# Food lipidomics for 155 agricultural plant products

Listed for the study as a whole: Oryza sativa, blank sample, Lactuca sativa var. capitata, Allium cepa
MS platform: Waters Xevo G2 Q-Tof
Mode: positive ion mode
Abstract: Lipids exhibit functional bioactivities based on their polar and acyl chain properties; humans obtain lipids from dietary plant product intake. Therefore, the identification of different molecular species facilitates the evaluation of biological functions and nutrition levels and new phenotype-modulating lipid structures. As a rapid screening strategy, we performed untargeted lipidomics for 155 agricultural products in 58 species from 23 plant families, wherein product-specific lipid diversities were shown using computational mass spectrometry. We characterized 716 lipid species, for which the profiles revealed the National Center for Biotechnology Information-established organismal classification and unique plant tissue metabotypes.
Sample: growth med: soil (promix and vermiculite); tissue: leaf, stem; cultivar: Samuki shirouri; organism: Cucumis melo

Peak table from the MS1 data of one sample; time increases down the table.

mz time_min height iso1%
894.543 7.03 1.2e3 -
1463.945 7.03 5.7e2 -
756.708 7.03 5.1e2 -
759.587 7.03 4.9e2 -
764.716 7.03 7.6e2 -
392.278 7.03 6.5e2 -
886.711 7.03 5.6e2 -
744.529 7.03 4.5e2 -
554.441 7.03 4.3e2 -
828.634 7.03 3.3e2 -
147.928 7.04 7.8e2 -
1462.969 7.04 7.1e2 -
1010.850 7.04 6.7e2 50
697.618 7.04 5.4e2 -
279.159 7.04 4.2e2 -
907.723 7.04 3.3e2 -
870.691 7.04 4.2e2 -
1414.991 7.04 4.0e2 -
996.794 7.04 3.9e2 -
743.518 7.04 9.9e2 -
580.468 7.04 9.7e2 -
1467.021 7.04 9.5e2 -
409.385 7.04 6.0e2 -
778.551 7.04 4.8e2 -
787.583 7.04 4.4e2 -
784.568 7.05 6.8e2 -
689.489 7.05 6.6e2 -
155.117 7.05 5.6e2 -
745.515 7.05 5.4e2 -
1441.967 7.05 4.7e2 -
619.615 7.05 1.6e3 45
169.134 7.05 1.4e3 -
1441.003 7.05 9.1e2 -
758.568 7.05 8.7e2 -
581.469 7.05 7.3e2 -
536.507 7.05 6.5e2 -
566.545 7.05 6.2e2 -
750.704 7.05 5.0e2 -
1462.986 7.05 4.8e2 -
781.550 7.05 4.4e2 -
695.466 7.05 3.9e2 -
427.368 7.05 3.6e2 -
873.576 7.06 1.2e3 -
712.498 7.06 8.0e2 43
553.438 7.06 5.2e2 -
1467.990 7.07 8.4e2 -
167.036 7.07 3.7e2 -
884.697 7.08 1.5e3 -
1468.029 7.08 6.5e2 -
779.524 7.08 5.3e2 70
942.651 7.08 4.8e2 -
688.488 7.09 1.6e3 33
537.428 7.09 1.1e3 -
747.605 7.09 9.7e2 -
580.453 7.09 9.0e2 -
1010.822 7.09 7.9e2 80
171.148 7.09 5.9e2 -
596.483 7.09 5.6e2 -
1415.976 7.09 5.0e2 -
125.109 7.09 4.9e2 -
896.696 7.09 4.6e2 -
908.524 7.09 4.1e2 -
693.452 7.09 4.1e2 -
1463.980 7.09 4.0e2 -
981.794 7.09 3.7e2 -
786.604 7.09 3.3e2 -
183.150 7.10 6.3e2 -
906.751 7.10 5.6e2 -
553.431 7.10 3.6e2 -
826.661 7.11 1.6e3 -
716.536 7.11 4.7e2 -
1466.995 7.13 9.8e2 -
888.751 7.13 7.5e2 -
596.496 7.13 4.8e2 -
671.463 7.13 4.6e2 -
1449.991 7.13 3.9e2 -
907.532 7.13 3.9e2 -
338.339 7.13 3.8e2 -
203.180 7.13 3.4e2 -
751.628 7.16 1.7e3 -
688.499 7.16 1.6e3 -
545.531 7.16 1.4e3 -
714.508 7.16 8.0e2 -
828.652 7.16 6.3e2 -
942.758 7.16 5.1e2 -
713.475 7.16 3.4e2 -
712.483 7.18 7.4e2 -
947.736 7.18 5.2e2 -
917.729 7.18 5.1e2 -
207.160 7.18 4.6e2 -
964.755 7.20 7.8e2 -
1022.823 7.20 7.4e2 -
948.772 7.20 5.5e2 -
149.028 7.20 5.1e2 -
974.784 7.20 4.6e2 -
891.055 7.20 4.4e2 -
137.111 7.20 3.9e2 -
710.455 7.20 3.7e2 -
946.768 7.23 1.5e3 -
912.651 7.23 1.0e3 -
806.633 7.23 6.0e2 -
626.585 7.23 5.7e2 -
784.589 7.23 3.7e2 -
766.635 7.24 1.2e3 -
748.673 7.24 9.5e2 -
901.533 7.24 9.0e2 -
898.716 7.24 6.8e2 -
899.740 7.24 3.8e2 -
643.570 7.26 3.4e2 -
581.571 7.27 8.8e2 -
603.542 7.27 8.7e2 -
149.026 7.27 8.4e2 -
1463.989 7.27 4.3e2 -
338.343 7.27 3.9e2 -
915.539 7.27 3.7e2 -
533.526 7.28 6.3e2 -
608.590 7.28 4.8e2 -
897.045 7.28 4.2e2 -
740.708 7.28 4.1e2 -
879.755 7.28 3.5e2 -
736.673 7.29 7.9e2 70
543.491 7.29 5.3e2 -
691.506 7.29 5.0e2 -
894.511 7.29 4.7e2 -
710.469 7.29 4.6e2 -
863.600 7.29 3.7e2 -
537.436 7.29 1.6e3 -
881.732 7.29 9.3e2 -
654.402 7.29 8.8e2 -
843.708 7.29 6.6e2 -
778.528 7.29 6.3e2 48
766.645 7.29 5.6e2 -
984.270 7.29 5.0e2 -
820.599 7.29 4.2e2 -
980.826 7.29 3.9e2 -
1007.845 7.29 3.4e2 -
980.270 7.29 1.6e3 -
882.754 7.29 1.4e3 -
169.138 7.29 9.3e2 -
111.095 7.29 6.7e2 -
854.717 7.29 6.3e2 -
534.429 7.29 5.1e2 -
1440.962 7.29 4.3e2 -
301.214 7.29 3.6e2 -
653.420 7.30 7.2e2 -
880.729 7.30 6.6e2 -
894.555 7.30 6.4e2 -
714.494 7.30 4.3e2 -
710.481 7.30 4.2e2 -
217.103 7.30 4.2e2 -
608.605 7.30 3.9e2 -
854.739 7.30 3.8e2 -
882.735 7.30 1.4e3 69
876.771 7.30 7.7e2 -
780.534 7.30 5.6e2 -
916.052 7.30 4.1e2 -
129.110 7.30 3.8e2 -
545.504 7.30 3.5e2 -
653.403 7.31 1.2e3 -
651.406 7.31 1.0e3 48
758.560 7.31 8.9e2 -
188.959 7.31 7.9e2 -
622.603 7.31 6.3e2 -
907.511 7.31 4.5e2 -
757.552 7.31 6.4e2 -
882.770 7.31 5.6e2 -
664.630 7.31 5.0e2 -
893.563 7.31 5.0e2 -
784.590 7.31 4.8e2 -
653.385 7.32 6.8e2 -
129.104 7.32 6.7e2 -
565.544 7.32 6.2e2 43
654.413 7.32 6.0e2 -
622.613 7.32 5.4e2 -
714.501 7.32 5.4e2 -
916.537 7.32 4.3e2 -
149.934 7.33 8.5e2 -
663.626 7.33 7.3e2 -
565.552 7.33 4.9e2 -
766.664 7.33 4.7e2 -
712.486 7.33 9.3e2 -
1469.992 7.33 6.4e2 -
984.277 7.33 3.9e2 -
139.123 7.34 5.1e2 -
190.959 7.34 8.3e2 -
895.548 7.34 4.5e2 -
780.512 7.34 4.4e2 -
301.218 7.34 4.0e2 -
691.503 7.34 3.6e2 -
909.768 7.34 1.0e3 47
507.549 7.34 1.0e3 -
171.150 7.34 4.9e2 -
427.373 7.34 4.1e2 -
207.157 7.34 4.1e2 -
623.616 7.34 3.4e2 -
534.420 7.35 1.1e3 -
869.730 7.35 6.6e2 -
155.117 7.35 4.9e2 -
784.578 7.35 4.1e2 -
540.480 7.35 3.5e2 -
890.026 7.35 3.4e2 -
693.453 7.35 3.3e2 -
170.129 7.36 1.1e3 -
890.552 7.36 4.6e2 -
542.476 7.36 4.2e2 -
1442.991 7.36 4.1e2 -
871.678 7.36 3.7e2 -
137.107 7.36 3.3e2 -
114.092 7.36 7.8e2 -
714.521 7.36 4.1e2 -
156.140 7.36 3.8e2 -
926.760 7.36 3.6e2 -
895.772 7.37 7.2e2 -
715.511 7.37 4.4e2 -
125.105 7.37 4.2e2 -
872.683 7.37 3.5e2 -
552.421 7.37 3.5e2 -
142.125 7.37 3.3e2 -
908.764 7.37 1.4e3 -
128.107 7.37 5.0e2 -
691.517 7.37 4.7e2 -
167.034 7.37 4.0e2 -
508.545 7.37 3.6e2 -
464.516 7.38 1.0e3 -
757.537 7.38 5.2e2 -
893.539 7.38 1.4e3 -
658.611 7.38 9.4e2 -
279.158 7.38 4.7e2 -
842.724 7.38 4.2e2 -
747.620 7.38 4.1e2 -
710.481 7.39 1.1e3 -
111.092 7.39 9.4e2 -
869.756 7.39 5.7e2 -
392.287 7.39 5.2e2 -
757.577 7.39 5.0e2 -
628.587 7.39 3.5e2 -
880.739 7.39 3.3e2 -
920.305 7.39 6.4e2 -
894.724 7.39 3.6e2 71
644.590 7.40 5.9e2 -
923.295 7.40 3.9e2 -
657.594 7.41 1.1e3 -
920.319 7.41 8.3e2 -
338.336 7.41 4.0e2 -
482.530 7.41 3.7e2 -
190.954 7.41 9.2e2 -
914.776 7.41 7.8e2 -
151.120 7.41 5.5e2 -
600.543 7.41 5.4e2 -
894.519 7.41 4.5e2 -
155.120 7.41 4.0e2 -
926.751 7.41 3.4e2 -
921.313 7.43 1.1e3 48
183.149 7.43 6.0e2 -
599.546 7.43 6.0e2 -
914.765 7.43 5.3e2 -
966.815 7.45 1.1e3 -
907.734 7.45 9.4e2 -
892.523 7.45 6.0e2 -
207.162 7.45 3.5e2 -
1009.834 7.47 1.6e3 42
963.785 7.47 1.5e3 -
907.752 7.47 1.5e3 -
913.674 7.47 9.3e2 -
798.749 7.47 7.2e2 -
799.746 7.47 6.6e2 -
189.164 7.47 4.2e2 -
177.165 7.50 9.2e2 -
712.494 7.50 8.6e2 -
966.838 7.50 8.2e2 -
766.660 7.50 4.4e2 -
573.484 7.50 4.2e2 -
548.549 7.52 1.7e3 -
893.541 7.52 1.2e3 81
758.570 7.52 1.0e3 -
689.492 7.52 8.6e2 -
391.333 7.52 6.1e2 -
798.674 7.52 4.8e2 -
757.562 7.52 4.8e2 -
1469.024 7.52 4.1e2 -
916.784 7.54 1.6e3 -
917.807 7.54 8.1e2 -
745.666 7.54 3.9e2 -
740.680 7.54 3.8e2 -
829.703 7.56 1.5e3 71
577.555 7.56 6.6e2 -
543.495 7.56 4.8e2 -
845.718 7.56 4.2e2 -
782.642 7.57 1.7e3 -
881.748 7.57 7.6e2 -
595.487 7.57 6.6e2 -
780.539 7.57 5.2e2 -
534.418 7.57 5.1e2 -
170.153 7.57 4.5e2 -
583.429 7.58 8.1e2 -
881.728 7.58 7.9e2 -
714.518 7.58 6.4e2 -
716.517 7.58 5.2e2 -
536.325 7.59 6.2e2 -
830.686 7.59 5.5e2 -
207.158 7.59 4.7e2 -
128.106 7.59 4.6e2 -
759.685 7.59 4.1e2 -
695.455 7.59 4.0e2 -
149.931 7.60 1.3e3 -
766.687 7.60 8.5e2 -
693.448 7.60 6.3e2 -
713.493 7.60 4.7e2 -
301.219 7.60 4.2e2 -
711.467 7.60 3.9e2 -
631.582 7.61 1.1e3 -
177.165 7.61 1.1e3 15
745.579 7.61 6.9e2 -
782.557 7.61 6.2e2 -
579.413 7.61 5.6e2 -
715.511 7.61 4.0e2 -
580.415 7.61 3.7e2 -
643.423 7.61 3.3e2 -
767.701 7.61 3.3e2 -
630.581 7.62 1.6e3 -
445.373 7.62 1.4e3 -
754.685 7.62 1.1e3 -
895.543 7.62 6.5e2 -
778.539 7.62 5.4e2 57
338.342 7.62 5.2e2 -
392.289 7.62 4.8e2 -
171.152 7.62 4.5e2 -
755.677 7.62 4.0e2 -
756.556 7.64 1.4e3 -
203.179 7.64 1.3e3 -
445.379 7.64 1.3e3 -
1179.769 7.64 1.3e3 94
444.375 7.64 1.1e3 -
188.956 7.64 1.0e3 -
190.959 7.64 9.5e2 -
710.470 7.64 8.7e2 -
457.378 7.64 4.8e2 -
596.448 7.64 4.3e2 -
873.585 7.64 4.1e2 -
147.932 7.66 1.3e3 -
551.419 7.66 1.2e3 -
597.431 7.66 8.5e2 -
409.374 7.66 8.3e2 -
994.859 7.66 7.9e2 -
747.611 7.66 6.5e2 -
268.217 7.66 6.3e2 -
335.278 7.66 3.7e2 -
114.094 7.66 3.4e2 -
712.488 7.68 1.1e3 -
188.959 7.68 1.1e3 -
596.492 7.68 9.0e2 45
784.727 7.68 7.6e2 -
792.700 7.68 5.4e2 -
694.626 7.68 5.3e2 -
834.754 7.68 3.6e2 -
985.820 7.72 1.3e3 -
712.498 7.72 6.8e2 -
942.767 7.72 6.6e2 -
1010.840 7.75 1.2e3 -
1025.845 7.75 8.2e2 -
793.706 7.75 4.9e2 -
964.808 7.77 1.3e3 -
978.807 7.77 4.8e2 -
392.284 7.79 1.2e3 -
830.719 7.79 9.3e2 -
183.151 7.79 6.0e2 -
1022.875 7.79 3.3e2 -
882.738 7.80 1.4e3 -
780.701 7.80 8.8e2 -
338.338 7.80 4.2e2 -
591.557 7.80 3.6e2 -
581.425 7.82 1.1e3 -
714.501 7.82 7.4e2 -
820.722 7.82 6.6e2 -
573.489 7.82 4.7e2 -
1053.873 7.82 3.7e2 -
688.485 7.84 1.6e3 -
690.504 7.84 1.3e3 36
823.672 7.84 6.3e2 -
203.177 7.84 5.7e2 -
694.445 7.84 3.9e2 -
599.484 7.88 1.0e3 -
409.382 7.88 9.0e2 -
125.107 7.88 8.0e2 -
327.304 7.88 7.4e2 -
163.147 7.88 6.5e2 -
860.530 7.88 6.0e2 -
890.051 7.88 5.4e2 -
427.362 7.88 5.1e2 -
671.463 7.88 4.2e2 -
792.549 7.88 3.9e2 -
806.730 7.91 7.4e2 -
778.729 7.93 7.6e2 -
139.123 7.93 4.9e2 -
926.797 7.96 1.6e3 -
944.796 7.96 1.2e3 -
900.801 7.96 1.1e3 -
1001.852 7.96 1.1e3 -
704.635 7.96 8.8e2 -
896.548 7.96 3.3e2 -
